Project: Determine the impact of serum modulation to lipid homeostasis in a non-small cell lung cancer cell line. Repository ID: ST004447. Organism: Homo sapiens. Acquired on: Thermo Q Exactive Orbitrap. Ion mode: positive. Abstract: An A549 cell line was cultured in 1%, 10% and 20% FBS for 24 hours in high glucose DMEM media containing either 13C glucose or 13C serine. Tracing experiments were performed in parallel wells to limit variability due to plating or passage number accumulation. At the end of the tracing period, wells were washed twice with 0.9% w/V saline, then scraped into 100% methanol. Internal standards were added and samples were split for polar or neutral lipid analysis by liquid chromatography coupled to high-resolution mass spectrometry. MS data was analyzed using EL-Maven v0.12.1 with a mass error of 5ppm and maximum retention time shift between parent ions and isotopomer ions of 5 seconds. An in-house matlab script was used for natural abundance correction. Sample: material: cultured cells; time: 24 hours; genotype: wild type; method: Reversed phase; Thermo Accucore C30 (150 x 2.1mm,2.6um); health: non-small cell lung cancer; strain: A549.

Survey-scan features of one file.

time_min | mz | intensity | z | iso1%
0.11 | 573.251 | 6.5e6 | 1 | 26
0.11 | 325.125 | 3.1e6 | 1 | 15
0.11 | 589.225 | 2.3e6 | 1 | 22
0.11 | 239.106 | 1.2e6 | - | -
2.10 | 574.255 | 1.7e6 | - | -
2.13 | 325.125 | 3.8e6 | 1 | 14
2.13 | 397.147 | 1.2e6 | - | -
2.14 | 206.130 | 1.9e6 | 1 | 7
2.15 | 258.110 | 6.6e6 | - | -
2.15 | 261.120 | 4.8e6 | 1 | 5
2.15 | 218.138 | 1.9e6 | 1 | 13
2.15 | 246.170 | 1.8e6 | 1 | 12
2.15 | 232.154 | 1.4e6 | 1 | 13
2.15 | 204.123 | 1.4e6 | 1 | 11
2.17 | 573.252 | 7.2e6 | - | -
2.22 | 295.115 | 1.2e6 | 1 | 13
2.22 | 274.164 | 1.2e6 | - | -
2.23 | 280.092 | 1.6e6 | - | -
2.23 | 323.146 | 1.4e6 | 1 | 13
2.23 | 325.162 | 1.2e6 | 1 | 12
2.23 | 283.102 | 1.2e6 | - | -
2.25 | 318.191 | 2.1e6 | 1 | 15
2.25 | 311.146 | 1.2e6 | 1 | 12
2.25 | 381.188 | 1.2e6 | 1 | 14
2.26 | 334.186 | 1.3e6 | - | -
2.29 | 589.226 | 2.5e6 | - | -
2.35 | 336.201 | 1.1e6 | - | -
2.39 | 362.217 | 2.1e6 | - | -
2.50 | 378.212 | 2.0e6 | - | -
2.64 | 274.274 | 2.1e6 | 1 | 16
2.94 | 304.300 | 4.2e6 | 1 | 23
4.02 | 332.331 | 2.4e6 | 1 | 24
4.77 | 487.356 | 1.1e6 | - | -
4.80 | 315.174 | 1.2e6 | 1 | 24
5.98 | 496.340 | 7.7e6 | 1 | 28
6.55 | 522.355 | 2.4e6 | 1 | 29
7.68 | 515.387 | 2.2e6 | - | -
9.59 | 524.371 | 1.4e7 | 1 | 29
11.49 | 543.418 | 1.9e6 | 1 | 29
12.92 | 391.284 | 5.2e7 | 1 | 26
12.92 | 798.587 | 1.2e7 | 1 | 53
12.92 | 209.080 | 2.0e6 | 1 | 12
12.93 | 413.265 | 1.8e7 | 1 | 26
12.93 | 803.542 | 1.4e7 | 1 | 48
12.93 | 429.239 | 5.0e6 | 1 | 26
12.93 | 819.516 | 2.2e6 | 1 | 52
12.94 | 436.341 | 6.0e6 | 1 | 28
14.35 | 312.326 | 1.5e7 | 1 | 23
14.81 | 776.232 | 1.4e6 | 1 | 62
14.84 | 360.323 | 2.1e6 | 1 | 21
14.85 | 338.341 | 1.4e7 | 1 | 24
14.87 | 326.341 | 1.2e6 | 1 | 21
14.93 | 728.522 | 2.3e6 | 1 | 35
15.07 | 884.544 | 2.5e6 | 1 | 46
15.07 | 890.564 | 1.5e6 | 1 | 41
15.36 | 340.357 | 1.9e6 | 1 | 21
15.75 | 850.251 | 1.9e6 | 1 | 75
15.78 | 679.448 | 1.6e6 | 1 | 39
15.79 | 573.250 | 1.5e6 | 1 | 24
15.98 | 680.522 | 4.3e6 | 1 | 37
16.11 | 706.538 | 4.6e6 | 1 | 38
16.16 | 469.365 | 1.5e6 | 1 | 31
16.18 | 429.372 | 4.1e6 | 1 | 32
16.26 | 675.543 | 1.2e7 | 1 | 41
16.33 | 682.520 | 2.2e6 | 1 | 68
16.33 | 685.530 | 2.1e6 | - | -
16.33 | 686.533 | 1.5e6 | - | -
16.34 | 678.507 | 4.1e6 | 1 | 36
16.34 | 681.517 | 3.0e6 | - | -
16.34 | 687.536 | 2.2e6 | 1 | 55
16.41 | 807.563 | 2.2e6 | - | -
16.45 | 723.540 | 2.3e6 | 1 | 41
16.46 | 701.559 | 2.3e7 | 1 | 44
16.46 | 710.614 | 9.4e6 | 1 | 41
16.46 | 707.577 | 1.4e6 | 1 | 42
16.46 | 804.553 | 1.3e6 | 1 | 50
16.46 | 705.572 | 1.2e6 | 1 | 43
16.47 | 854.569 | 3.4e6 | 1 | 51
16.47 | 924.269 | 2.4e6 | 1 | 84
16.47 | 714.555 | 1.7e6 | - | -
16.48 | 711.545 | 3.4e6 | - | -
16.51 | 707.532 | 8.9e6 | 1 | 50
16.51 | 713.552 | 3.5e6 | - | -
16.51 | 717.565 | 1.4e6 | - | -
16.52 | 715.558 | 2.6e6 | - | -
16.58 | 757.547 | 2.5e6 | 1 | 50
16.59 | 754.537 | 2.9e6 | 1 | 34
16.59 | 531.407 | 1.3e6 | 1 | 29
16.66 | 704.522 | 7.9e6 | 1 | 42
16.66 | 710.542 | 2.3e6 | - | -
16.66 | 712.548 | 2.0e6 | - | -
16.71 | 830.569 | 3.4e6 | 1 | 43
16.73 | 677.559 | 1.3e6 | 1 | 38
16.74 | 733.548 | 1.4e7 | 1 | 44
16.74 | 737.561 | 2.1e6 | - | -
16.74 | 741.574 | 1.6e6 | - | -
16.75 | 855.653 | 2.0e6 | 1 | 44
16.79 | 739.567 | 2.1e6 | 1 | 51
16.79 | 736.557 | 1.4e6 | - | -
16.79 | 738.564 | 1.3e6 | - | -
